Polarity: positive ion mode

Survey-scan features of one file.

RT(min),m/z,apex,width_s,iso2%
0.72,168.057,1.1e1,5,-
0.72,101.023,9.1e0,4,-
0.73,117.951,2.0e1,3,-
0.77,1325.405,3.5e1,3,-
0.78,1243.413,3.5e1,3,-
0.79,594.753,4.7e1,4,-
0.79,1440.309,3.5e1,3,-
0.85,298.998,4.5e1,4,-
0.86,118.087,4.1e1,3,-
0.86,247.062,3.3e1,3,-
0.86,114.976,9.1e0,5,-
0.88,513.141,1.4e1,3,-
0.89,591.056,3.9e1,3,-
0.89,130.973,1.4e1,4,-
0.93,1227.379,4.6e1,2,-
0.93,1125.335,3.5e1,4,-
0.94,784.213,3.8e1,3,-
0.94,115.040,3.4e1,4,-
0.94,189.040,2.8e1,5,-
0.94,1226.371,2.4e1,2,-
0.94,697.235,1.9e1,3,-
0.95,713.212,4.7e1,3,-
0.95,143.035,1.3e1,7,-
0.96,448.172,3.2e1,5,-
0.96,1179.278,2.4e1,3,-
0.96,247.046,4.6e1,5,-
0.96,174.078,4.5e1,2,-
0.96,146.093,4.2e1,2,-
0.96,397.047,3.8e1,6,-
0.99,805.185,2.4e1,4,-
0.99,553.055,1.5e1,2,-
0.99,501.026,1.4e1,5,-
0.99,102.095,1.4e1,11,-
0.99,174.892,9.1e0,5,-
1.00,495.019,4.1e1,5,-
1.01,368.009,3.0e1,3,-
1.01,494.012,2.4e1,5,-
1.01,109.029,7.1e0,6,-
1.01,531.071,4.6e1,3,-
1.01,435.026,1.5e1,3,-
